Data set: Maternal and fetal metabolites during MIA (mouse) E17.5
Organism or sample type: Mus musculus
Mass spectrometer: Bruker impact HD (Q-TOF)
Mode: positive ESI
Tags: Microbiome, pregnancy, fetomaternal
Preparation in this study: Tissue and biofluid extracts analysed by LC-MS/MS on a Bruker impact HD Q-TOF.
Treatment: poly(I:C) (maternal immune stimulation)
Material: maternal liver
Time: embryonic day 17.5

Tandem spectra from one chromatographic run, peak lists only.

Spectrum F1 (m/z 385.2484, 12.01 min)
385.247; 999 / 383.312; 99 / 383.272; 249 / 338.342; 110 / 311.033; 86 / 273.119; 601 / 226.906; 64 / 162.901; 64 / 160.995; 444 / 120.968; 64

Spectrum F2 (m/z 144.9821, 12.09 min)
144.984; 757 / 125.979; 87 / 123.964; 161 / 122.027; 43 / 121.967; 999 / 121.911; 35 / 104.951; 52 / 84.051; 56

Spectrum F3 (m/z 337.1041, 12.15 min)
337.105; 999 / 321.311; 175 / 314.997; 103 / 294.911; 80 / 239.886; 99 / 182.054; 72 / 171.114; 72 / 171.016; 76 / 100.075; 133 / 86.059; 95

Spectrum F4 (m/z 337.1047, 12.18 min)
337.106; 999 / 331.866; 96 / 308.903; 132 / 298.321; 93 / 260.872; 153 / 256.888; 89 / 247.177; 103 / 244.852; 86 / 167.065; 86 / 164.908; 82

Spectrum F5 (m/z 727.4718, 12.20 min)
727.472; 999 / 725.496; 97 / 724.989; 120 / 704.973; 36 / 704.468; 63 / 687.443; 65 / 686.438; 279 / 685.435; 553 / 203.129; 24 / 87.044; 92

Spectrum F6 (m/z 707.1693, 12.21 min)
707.168; 999 / 447.116; 74 / 372.104; 54 / 357.069; 65 / 300.061; 60 / 299.062; 50 / 285.010; 59 / 226.044; 50 / 223.064; 70 / 87.043; 125

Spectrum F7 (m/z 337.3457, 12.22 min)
337.349; 999 / 334.759; 101 / 283.898; 90 / 264.902; 90 / 220.876; 87 / 185.194; 97 / 141.166; 139 / 123.115; 139 / 109.102; 198 / 85.096; 84

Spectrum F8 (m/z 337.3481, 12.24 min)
337.349; 999 / 298.319; 105 / 246.890; 77 / 230.859; 65 / 211.088; 68 / 169.990; 74 / 135.002; 101 / 124.124; 65 / 109.098; 71 / 95.084; 65

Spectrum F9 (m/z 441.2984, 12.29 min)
441.294; 999 / 438.512; 100 / 438.479; 127 / 401.214; 157 / 391.210; 77 / 352.684; 72 / 313.798; 67 / 162.904; 95 / 147.085; 65 / 115.077; 82

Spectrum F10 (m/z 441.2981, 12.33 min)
441.304; 999 / 438.498; 110 / 402.219; 67 / 352.680; 186 / 342.014; 62 / 316.135; 62 / 315.157; 188 / 208.033; 64 / 137.143; 87 / 130.081; 62

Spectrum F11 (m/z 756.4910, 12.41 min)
756.494; 999 / 754.522; 124 / 754.015; 162 / 734.504; 41 / 733.993; 71 / 733.487; 45 / 315.205; 16 / 203.129; 20 / 184.074; 161 / 87.044; 89

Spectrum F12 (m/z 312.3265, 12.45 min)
312.330; 999 / 310.310; 60 / 271.267; 75 / 270.285; 85 / 222.223; 51 / 220.874; 53 / 175.062; 55 / 149.059; 49 / 147.082; 56 / 76.997; 81

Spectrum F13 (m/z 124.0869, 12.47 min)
124.088; 999 / 108.051; 23

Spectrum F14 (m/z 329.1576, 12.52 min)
329.159; 999 / 314.681; 153 / 284.810; 252 / 283.153; 153 / 281.904; 198 / 263.881; 143 / 230.890; 143 / 203.940; 148 / 166.090; 143 / 95.049; 139

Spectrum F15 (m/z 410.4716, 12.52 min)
410.473; 999 / 378.655; 49 / 368.975; 35 / 323.203; 36 / 315.136; 36 / 294.131; 32 / 267.986; 47 / 257.258; 35 / 158.155; 48 / 107.968; 39

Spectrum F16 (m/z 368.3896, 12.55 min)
368.391; 999 / 366.376; 90 / 349.125; 67 / 336.171; 52 / 274.113; 50 / 272.096; 82 / 184.892; 73 / 173.900; 69 / 111.042; 52 / 82.947; 65

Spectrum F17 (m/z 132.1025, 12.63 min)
132.104; 999 / 121.972; 145 / 120.023; 166 / 112.017; 315 / 111.020; 333 / 109.018; 110 / 107.013; 263 / 98.007; 110 / 88.006; 298 / 86.101; 105

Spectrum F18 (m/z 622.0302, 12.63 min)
622.029; 999 / 620.380; 39 / 619.365; 130 / 558.025; 41 / 540.004; 54 / 477.987; 49 / 455.989; 56 / 331.954; 35 / 274.937; 38 / 87.044; 36

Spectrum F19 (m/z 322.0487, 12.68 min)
322.050; 999 / 308.038; 662 / 290.027; 191 / 278.020; 322 / 248.013; 241 / 232.969; 124 / 227.974; 113 / 171.009; 117 / 140.904; 128 / 116.970; 99

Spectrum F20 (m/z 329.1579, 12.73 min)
329.162; 999 / 286.096; 107 / 285.157; 103 / 284.814; 107 / 283.154; 141 / 281.901; 122 / 265.890; 130 / 254.911; 107 / 235.893; 99 / 212.877; 107

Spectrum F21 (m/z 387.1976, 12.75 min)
387.203; 999 / 385.291; 466 / 385.255; 699 / 339.166; 95 / 327.829; 111 / 216.923; 115 / 190.901; 95 / 142.965; 95 / 137.066; 154 / 80.946; 142

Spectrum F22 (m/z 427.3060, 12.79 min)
427.307; 999 / 425.456; 454 / 425.283; 146 / 424.447; 224 / 390.150; 133 / 379.826; 188 / 284.283; 110 / 216.925; 104 / 191.903; 107 / 144.139; 97

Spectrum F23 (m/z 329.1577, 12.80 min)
329.158; 999 / 317.220; 113 / 287.300; 78 / 276.823; 81 / 264.900; 95 / 263.891; 145 / 248.849; 81 / 236.895; 109 / 203.052; 81 / 162.907; 420

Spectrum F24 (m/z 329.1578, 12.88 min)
329.158; 999 / 271.093; 160 / 263.894; 392 / 222.865; 266 / 202.873; 148 / 170.969; 152 / 162.908; 198 / 160.912; 219 / 117.961; 135 / 80.948; 202

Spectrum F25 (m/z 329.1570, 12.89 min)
329.160; 999 / 311.130; 112 / 310.319; 140 / 304.689; 148 / 302.695; 104 / 286.904; 165 / 263.863; 112 / 244.882; 108 / 212.878; 169 / 127.073; 100

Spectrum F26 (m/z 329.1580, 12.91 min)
329.162; 999 / 327.183; 240 / 301.831; 131 / 295.685; 135 / 281.910; 157 / 263.894; 249 / 160.906; 122 / 158.963; 209 / 112.997; 131 / 99.079; 140

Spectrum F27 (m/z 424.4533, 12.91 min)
424.455; 999 / 379.220; 56 / 365.103; 51 / 296.913; 64 / 284.814; 60 / 256.823; 97 / 200.200; 51 / 172.171; 124 / 140.902; 71 / 80.948; 114

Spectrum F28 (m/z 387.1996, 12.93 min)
387.199; 999 / 385.253; 423 / 342.777; 147 / 319.914; 105 / 284.812; 112 / 220.845; 112 / 216.919; 91 / 190.902; 164 / 126.074; 91 / 80.948; 297

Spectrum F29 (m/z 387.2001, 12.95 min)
387.204; 999 / 385.264; 538 / 385.233; 129 / 341.194; 151 / 328.812; 159 / 252.988; 116 / 158.969; 134 / 134.015; 129 / 133.105; 121 / 80.948; 271

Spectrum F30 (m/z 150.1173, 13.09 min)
135.106; 999 / 135.089; 421 / 132.103; 218 / 107.013; 468 / 90.975; 796 / 88.875; 577 / 88.072; 297 / 80.948; 343

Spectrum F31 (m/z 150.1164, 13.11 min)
150.116; 999 / 136.109; 112 / 133.034; 73 / 132.102; 237 / 118.966; 78 / 116.968; 60 / 114.092; 47 / 110.057; 57 / 88.075; 73

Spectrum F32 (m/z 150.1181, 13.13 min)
150.115; 999 / 136.106; 71 / 135.107; 54 / 133.104; 74 / 132.102; 375 / 127.011; 57 / 80.944; 110

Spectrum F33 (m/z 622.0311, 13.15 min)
622.031; 999 / 619.364; 115 / 540.006; 64 / 488.867; 32 / 477.997; 34 / 475.987; 32 / 393.973; 41 / 371.968; 32 / 238.902; 32 / 140.063; 39

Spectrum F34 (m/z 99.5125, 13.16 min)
98.008; 180 / 97.011; 999 / 88.999; 507 / 87.955; 281 / 78.998; 211

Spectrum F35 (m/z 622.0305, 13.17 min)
622.031; 999 / 619.367; 158 / 573.360; 30 / 543.519; 31 / 540.004; 46 / 413.976; 72 / 292.925; 35 / 289.951; 37 / 267.950; 39 / 245.938; 27

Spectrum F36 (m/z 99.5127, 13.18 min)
99.513; 999 / 98.008; 362 / 97.319; 195 / 97.009; 919 / 91.503; 239 / 90.505; 246 / 88.544; 224 / 88.004; 485

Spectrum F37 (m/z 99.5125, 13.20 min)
99.510; 999 / 98.004; 178 / 97.508; 89 / 97.010; 566 / 90.327; 137 / 85.829; 133 / 83.011; 77

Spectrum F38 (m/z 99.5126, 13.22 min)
99.512; 349 / 98.004; 302 / 97.010; 999 / 88.128; 320 / 87.998; 377

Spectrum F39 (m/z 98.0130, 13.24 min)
96.015; 185 / 88.051; 133 / 88.004; 999

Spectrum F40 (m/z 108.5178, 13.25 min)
106.012; 106 / 100.014; 67 / 98.014; 999 / 97.012; 144 / 90.938; 58 / 88.005; 58

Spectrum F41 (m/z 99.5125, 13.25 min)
98.008; 222 / 97.009; 999 / 89.950; 37 / 89.002; 107 / 88.939; 37 / 88.005; 431 / 87.978; 68 / 87.895; 35 / 74.928; 26

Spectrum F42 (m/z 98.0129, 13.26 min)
98.013; 999 / 88.005; 718

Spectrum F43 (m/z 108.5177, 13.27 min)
106.012; 92 / 101.013; 95 / 100.012; 188 / 98.011; 999 / 97.129; 51 / 97.009; 391 / 89.007; 165 / 88.005; 102 / 87.004; 235 / 74.999; 111

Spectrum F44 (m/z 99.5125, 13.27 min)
98.008; 144 / 97.010; 999 / 96.004; 35 / 89.953; 26 / 89.001; 41 / 88.005; 335 / 87.003; 35 / 79.996; 101 / 78.998; 37 / 74.939; 26

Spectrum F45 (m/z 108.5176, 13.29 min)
106.017; 82 / 98.013; 999 / 97.946; 47 / 97.010; 350 / 96.008; 206 / 87.004; 397 / 80.999; 72

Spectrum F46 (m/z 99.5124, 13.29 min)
98.008; 150 / 97.980; 46 / 97.010; 999 / 96.010; 78 / 90.945; 105 / 89.001; 106 / 88.003; 356 / 87.004; 70 / 79.998; 95 / 78.999; 59

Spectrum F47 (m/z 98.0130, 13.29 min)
98.013; 375 / 96.015; 296 / 89.012; 223 / 88.004; 999 / 87.006; 269 / 79.937; 105 / 78.998; 210

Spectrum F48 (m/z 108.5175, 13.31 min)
106.014; 145 / 105.014; 52 / 98.013; 550 / 97.009; 105 / 96.011; 473 / 95.010; 79 / 90.946; 46 / 89.904; 48 / 88.008; 121 / 87.004; 999

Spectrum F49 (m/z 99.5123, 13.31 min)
98.008; 273 / 97.932; 54 / 97.010; 999 / 96.007; 185 / 93.004; 52 / 92.948; 99 / 88.995; 59 / 88.003; 293 / 87.000; 122 / 78.993; 54

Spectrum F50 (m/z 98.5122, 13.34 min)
97.009; 408 / 96.009; 263 / 90.948; 122 / 90.010; 60 / 89.103; 67 / 88.004; 92 / 87.005; 999 / 78.979; 99 / 74.929; 37

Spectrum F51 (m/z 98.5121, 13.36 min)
97.010; 532 / 96.010; 841 / 92.947; 62 / 89.008; 77 / 88.027; 121 / 88.004; 226 / 87.004; 999 / 77.996; 90

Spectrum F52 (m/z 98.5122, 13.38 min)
97.011; 212 / 96.009; 999 / 90.946; 52 / 88.005; 63 / 87.004; 970 / 78.002; 63

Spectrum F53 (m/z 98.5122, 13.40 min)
97.008; 131 / 96.011; 999 / 95.014; 52 / 90.943; 67 / 88.023; 58 / 88.005; 62 / 87.004; 969 / 86.004; 146 / 77.998; 49

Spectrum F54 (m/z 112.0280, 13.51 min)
112.028; 999 / 109.019; 138 / 107.012; 127 / 106.015; 203 / 99.019; 219 / 98.008; 213 / 97.027; 121 / 97.009; 315 / 93.021; 286 / 88.022; 171

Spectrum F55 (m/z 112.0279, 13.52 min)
112.029; 999 / 109.020; 102 / 107.013; 95 / 106.014; 199 / 99.020; 300 / 97.010; 210 / 93.020; 311 / 88.024; 173 / 88.004; 104 / 84.015; 119

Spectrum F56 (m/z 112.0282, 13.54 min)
112.028; 999 / 109.020; 120 / 107.013; 61 / 106.017; 69 / 100.014; 62 / 99.019; 189 / 98.008; 62 / 97.010; 144 / 93.021; 278 / 88.025; 139

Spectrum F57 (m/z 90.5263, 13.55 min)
88.022; 899 / 87.004; 999 / 79.016; 142 / 77.998; 113

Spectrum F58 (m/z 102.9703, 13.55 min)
100.031; 70 / 97.028; 418 / 90.988; 43 / 89.027; 61 / 88.023; 999 / 79.017; 275

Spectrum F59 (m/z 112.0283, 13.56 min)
112.029; 999 / 109.018; 66 / 107.013; 64 / 99.021; 100 / 97.028; 126 / 97.010; 76 / 93.020; 307 / 88.022; 67 / 88.005; 71 / 84.014; 98

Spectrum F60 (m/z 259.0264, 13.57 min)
259.026; 646 / 229.048; 130 / 223.051; 999 / 203.002; 184 / 184.990; 514 / 177.008; 118 / 167.022; 228 / 166.979; 223 / 149.012; 350 / 131.000; 137

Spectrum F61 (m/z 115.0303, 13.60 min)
115.031; 287 / 113.020; 312 / 100.944; 171 / 98.990; 171 / 95.009; 154 / 93.020; 420 / 92.950; 179 / 90.948; 999 / 79.013; 141 / 77.005; 141

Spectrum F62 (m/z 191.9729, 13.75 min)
179.971; 126 / 167.978; 125 / 164.985; 999 / 163.977; 216 / 151.976; 368 / 148.989; 439 / 146.978; 157 / 145.971; 213 / 133.964; 200 / 123.965; 163

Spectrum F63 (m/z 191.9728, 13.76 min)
182.992; 327 / 164.984; 775 / 163.957; 362 / 151.978; 999 / 148.988; 500 / 145.968; 525 / 135.042; 405 / 133.963; 491 / 132.957; 508 / 123.965; 474

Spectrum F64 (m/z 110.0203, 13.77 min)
110.022; 95 / 107.018; 55 / 105.016; 79 / 99.013; 260 / 98.013; 97 / 97.025; 58 / 96.010; 621 / 95.011; 73 / 88.023; 75 / 87.004; 999

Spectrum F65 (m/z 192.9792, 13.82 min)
192.978; 812 / 164.985; 999 / 163.977; 120 / 152.977; 135 / 151.976; 199 / 148.994; 182 / 146.976; 196 / 145.968; 331 / 123.965; 354 / 114.951; 188

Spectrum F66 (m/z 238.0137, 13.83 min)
238.015; 196 / 231.932; 98 / 205.004; 111 / 189.996; 162 / 181.816; 115 / 177.991; 999 / 165.990; 331 / 164.983; 506 / 149.967; 91 / 149.010; 179

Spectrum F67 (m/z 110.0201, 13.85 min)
110.021; 160 / 108.020; 86 / 105.016; 149 / 99.014; 311 / 98.012; 135 / 96.010; 625 / 95.010; 57 / 93.018; 42 / 87.005; 999 / 86.006; 56

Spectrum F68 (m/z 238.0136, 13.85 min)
224.983; 200 / 213.922; 581 / 177.992; 890 / 177.008; 182 / 165.991; 336 / 164.985; 999 / 163.972; 195 / 151.976; 236 / 146.976; 232 / 116.978; 213

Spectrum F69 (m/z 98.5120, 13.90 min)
96.008; 663 / 95.002; 70 / 87.004; 999 / 78.001; 52

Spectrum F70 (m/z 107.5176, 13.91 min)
105.027; 362 / 102.024; 195 / 98.013; 195 / 93.022; 999 / 86.007; 384 / 84.016; 203 / 75.011; 246

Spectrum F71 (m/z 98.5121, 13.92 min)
97.011; 84 / 96.009; 783 / 95.011; 251 / 90.948; 146 / 89.938; 78 / 87.086; 54 / 87.004; 999 / 86.866; 30 / 86.000; 78 / 77.997; 70

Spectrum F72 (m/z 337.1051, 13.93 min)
337.103; 999 / 290.012; 95 / 263.915; 64 / 263.003; 127 / 250.944; 58 / 246.959; 58 / 216.945; 79 / 191.024; 62 / 168.943; 67 / 151.103; 105

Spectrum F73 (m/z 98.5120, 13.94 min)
96.010; 590 / 90.948; 56 / 89.942; 35 / 88.022; 48 / 87.004; 999

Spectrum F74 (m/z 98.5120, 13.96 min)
97.009; 82 / 96.010; 656 / 95.013; 37 / 90.948; 67 / 87.004; 999 / 86.007; 54

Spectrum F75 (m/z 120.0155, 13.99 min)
120.016; 999 / 117.021; 99 / 116.965; 126 / 111.004; 80 / 108.961; 74 / 107.008; 85 / 106.016; 80 / 99.020; 102 / 96.003; 99 / 93.021; 88

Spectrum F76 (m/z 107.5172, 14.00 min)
105.032; 279 / 102.984; 250 / 102.025; 298 / 100.016; 230 / 95.006; 413 / 93.020; 999 / 86.009; 230 / 80.011; 298

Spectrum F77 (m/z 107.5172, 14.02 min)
105.027; 345 / 102.023; 248 / 99.010; 336 / 96.010; 256 / 94.020; 256 / 93.018; 999 / 87.005; 707 / 86.006; 654 / 75.009; 203

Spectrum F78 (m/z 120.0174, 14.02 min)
120.017; 999 / 116.955; 59 / 115.963; 59 / 111.006; 63 / 108.017; 108 / 107.005; 111 / 101.008; 126 / 90.042; 67 / 87.010; 145

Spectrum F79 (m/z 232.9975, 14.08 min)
217.109; 139 / 209.981; 273 / 208.973; 150 / 192.981; 999 / 191.973; 348 / 164.985; 430 / 163.977; 294 / 162.969; 146 / 151.982; 168 / 145.967; 223

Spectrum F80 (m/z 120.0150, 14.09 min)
120.015; 999 / 114.016; 74 / 112.027; 72 / 111.010; 69 / 98.000; 126 / 97.009; 76 / 93.956; 54 / 89.964; 44

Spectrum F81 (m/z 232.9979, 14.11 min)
209.986; 219 / 208.977; 251 / 192.982; 999 / 191.969; 470 / 190.985; 416 / 179.973; 239 / 164.985; 593 / 148.990; 206 / 136.951; 168 / 115.957; 193

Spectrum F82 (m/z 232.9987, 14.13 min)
209.985; 105 / 208.975; 134 / 193.985; 132 / 192.981; 999 / 191.973; 291 / 190.968; 256 / 164.984; 408 / 163.971; 140 / 162.966; 155 / 145.964; 140

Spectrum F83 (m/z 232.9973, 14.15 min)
209.979; 279 / 208.976; 176 / 192.978; 999 / 191.968; 178 / 190.967; 128 / 180.980; 153 / 164.985; 530 / 162.968; 296 / 148.992; 304 / 145.969; 314

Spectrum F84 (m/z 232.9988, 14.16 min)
209.987; 171 / 192.979; 999 / 191.973; 160 / 190.961; 144 / 180.977; 199 / 164.985; 495 / 163.982; 127 / 162.969; 296 / 148.986; 164 / 134.960; 121

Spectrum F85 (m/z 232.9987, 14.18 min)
192.981; 999 / 191.968; 201 / 190.980; 291 / 164.985; 341 / 162.970; 65 / 151.978; 104 / 148.991; 87 / 144.958; 143 / 116.964; 95 / 115.956; 83

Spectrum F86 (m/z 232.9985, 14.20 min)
209.985; 323 / 208.978; 242 / 192.980; 999 / 191.971; 365 / 190.967; 351 / 164.983; 439 / 162.966; 325 / 148.991; 362 / 145.964; 165 / 144.959; 197

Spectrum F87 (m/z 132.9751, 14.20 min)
123.007; 226 / 121.049; 312 / 121.010; 281 / 118.908; 226 / 115.961; 242 / 113.963; 999 / 112.028; 531 / 108.959; 234 / 99.020; 320 / 86.097; 702

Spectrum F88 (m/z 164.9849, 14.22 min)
164.986; 999 / 162.000; 80 / 152.990; 100 / 146.977; 180 / 145.051; 80 / 143.999; 109 / 120.014; 309 / 119.018; 86 / 116.964; 152 / 84.959; 192

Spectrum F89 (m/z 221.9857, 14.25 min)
221.986; 424 / 216.980; 684 / 198.968; 395 / 182.985; 853 / 182.953; 351 / 159.969; 798 / 141.960; 999 / 131.974; 201 / 113.964; 179 / 97.969; 252

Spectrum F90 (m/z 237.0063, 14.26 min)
237.007; 379 / 207.999; 221 / 194.983; 113 / 191.006; 219 / 177.996; 328 / 166.985; 95 / 165.992; 105 / 164.984; 999 / 133.967; 101 / 133.916; 85

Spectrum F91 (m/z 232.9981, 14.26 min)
210.989; 112 / 209.983; 384 / 208.973; 242 / 192.980; 999 / 191.975; 176 / 190.987; 174 / 164.983; 322 / 162.971; 128 / 148.990; 223 / 115.957; 159

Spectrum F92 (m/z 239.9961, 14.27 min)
239.999; 722 / 234.993; 999 / 188.984; 237 / 187.921; 188 / 170.976; 228 / 164.983; 420 / 163.078; 193 / 162.972; 228 / 146.975; 257 / 131.974; 178

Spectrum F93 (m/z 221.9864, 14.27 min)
221.985; 155 / 216.983; 295 / 209.004; 140 / 198.968; 314 / 192.955; 140 / 182.985; 999 / 182.951; 655 / 180.989; 246 / 159.970; 991 / 141.956; 545

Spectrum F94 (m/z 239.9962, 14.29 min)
239.999; 331 / 234.992; 999 / 216.972; 327 / 208.968; 143 / 190.998; 177 / 182.999; 130 / 182.946; 119 / 177.978; 164 / 165.990; 123 / 164.982; 303

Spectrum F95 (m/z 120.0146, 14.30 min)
120.013; 999 / 116.963; 89 / 113.965; 62 / 113.016; 53 / 111.009; 181 / 98.015; 68 / 93.016; 110 / 90.905; 95 / 88.951; 41 / 78.984; 62

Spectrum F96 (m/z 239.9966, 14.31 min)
239.997; 363 / 234.990; 659 / 216.979; 224 / 174.978; 129 / 164.982; 999 / 155.982; 125 / 155.957; 129 / 118.125; 148 / 115.044; 122 / 113.967; 168

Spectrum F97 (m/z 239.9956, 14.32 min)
234.991; 999 / 216.976; 197 / 198.971; 206 / 188.923; 248 / 170.973; 258 / 166.989; 253 / 164.983; 938 / 157.973; 159 / 156.969; 244 / 112.023; 159

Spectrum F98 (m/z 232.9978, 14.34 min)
209.985; 333 / 208.970; 262 / 192.978; 931 / 190.981; 197 / 190.960; 235 / 180.978; 245 / 164.984; 999 / 162.969; 574 / 144.960; 330 / 113.964; 275

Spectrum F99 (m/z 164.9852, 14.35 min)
164.984; 999 / 143.995; 145 / 134.973; 142 / 133.965; 97 / 125.993; 92 / 120.015; 440 / 118.937; 106 / 118.029; 89 / 107.953; 95 / 84.961; 178

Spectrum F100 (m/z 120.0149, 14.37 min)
120.015; 999 / 114.013; 62 / 112.016; 74 / 111.006; 320 / 109.987; 93 / 108.006; 96 / 107.007; 99 / 105.007; 108 / 90.949; 71 / 88.959; 65

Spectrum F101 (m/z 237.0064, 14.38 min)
234.994; 197 / 216.985; 165 / 214.920; 158 / 209.014; 154 / 208.002; 168 / 194.987; 244 / 191.005; 132 / 181.983; 150 / 177.990; 344 / 164.985; 999

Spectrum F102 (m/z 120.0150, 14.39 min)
120.015; 999 / 116.965; 158 / 116.014; 87 / 114.951; 65 / 111.010; 203 / 107.004; 63 / 105.016; 108 / 102.004; 123 / 97.999; 58 / 93.905; 74

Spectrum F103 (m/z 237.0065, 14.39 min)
232.992; 135 / 230.958; 186 / 206.993; 159 / 194.979; 244 / 191.000; 163 / 181.987; 151 / 177.995; 558 / 175.993; 205 / 164.985; 999 / 116.963; 151

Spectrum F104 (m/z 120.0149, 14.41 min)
120.016; 999 / 117.963; 104 / 116.965; 56 / 111.014; 116 / 110.011; 213 / 107.006; 285 / 105.012; 77 / 100.941; 50 / 93.020; 83

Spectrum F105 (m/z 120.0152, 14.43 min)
120.015; 999 / 113.966; 49 / 112.025; 49 / 111.009; 107 / 110.012; 79 / 108.012; 49 / 107.007; 140 / 101.006; 57 / 87.004; 53 / 84.963; 57

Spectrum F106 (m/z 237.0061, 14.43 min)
237.007; 249 / 216.989; 230 / 208.004; 226 / 191.003; 241 / 179.969; 181 / 177.993; 381 / 167.024; 177 / 164.984; 999 / 163.977; 211 / 116.964; 264

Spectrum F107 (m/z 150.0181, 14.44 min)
150.015; 999 / 132.107; 281 / 131.954; 338 / 128.025; 264 / 127.009; 281 / 126.973; 363 / 112.033; 281 / 109.072; 231 / 96.078; 231 / 92.064; 281

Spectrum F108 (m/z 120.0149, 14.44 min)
120.016; 999 / 116.964; 69 / 115.959; 54 / 113.970; 74 / 111.009; 406 / 110.010; 69 / 109.968; 62 / 107.007; 170 / 100.013; 59 / 85.007; 90

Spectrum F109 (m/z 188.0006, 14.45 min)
187.999; 238 / 181.951; 999 / 164.984; 345 / 163.938; 660 / 146.959; 184 / 145.931; 247 / 136.954; 291 / 127.037; 196 / 118.966; 170 / 113.964; 170

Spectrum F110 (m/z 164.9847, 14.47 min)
164.987; 999 / 162.011; 137 / 151.981; 110 / 146.977; 206 / 145.935; 110 / 140.988; 120 / 125.990; 144 / 120.015; 120 / 119.016; 106 / 116.966; 275

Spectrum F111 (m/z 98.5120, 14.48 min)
97.008; 173 / 96.009; 915 / 90.949; 115 / 88.004; 69 / 87.005; 999 / 86.981; 56 / 79.080; 92 / 77.998; 107 / 75.956; 97

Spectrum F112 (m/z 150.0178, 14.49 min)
150.015; 999 / 146.028; 426 / 135.105; 213 / 132.003; 546 / 131.048; 222 / 128.026; 657 / 127.041; 426 / 113.962; 222 / 108.960; 241 / 105.032; 222

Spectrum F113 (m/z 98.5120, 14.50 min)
96.049; 85 / 96.007; 999 / 95.010; 121 / 88.008; 115 / 87.003; 832 / 86.005; 82 / 74.951; 52

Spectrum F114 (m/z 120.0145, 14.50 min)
120.014; 999 / 117.016; 47 / 111.009; 189 / 108.016; 120 / 106.977; 70 / 101.009; 136 / 97.990; 45 / 77.928; 58

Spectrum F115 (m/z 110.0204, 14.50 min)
110.019; 140 / 105.014; 92 / 100.011; 53 / 99.012; 157 / 98.015; 85 / 97.014; 43 / 96.010; 559 / 95.010; 68 / 87.004; 999 / 77.998; 161

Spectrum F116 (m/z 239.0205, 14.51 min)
239.020; 999 / 234.991; 833 / 216.982; 298 / 214.981; 200 / 208.004; 332 / 192.999; 153 / 188.984; 344 / 177.994; 888 / 165.988; 421 / 164.986; 455

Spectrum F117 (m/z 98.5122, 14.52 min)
97.009; 197 / 96.866; 42 / 96.009; 999 / 90.945; 85 / 88.022; 69 / 87.004; 986 / 86.002; 106 / 82.998; 135

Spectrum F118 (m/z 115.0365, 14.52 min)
115.034; 999 / 113.013; 174 / 112.964; 191 / 108.958; 786 / 104.009; 326 / 99.971; 107 / 97.966; 230 / 97.030; 151 / 90.948; 803 / 74.936; 112
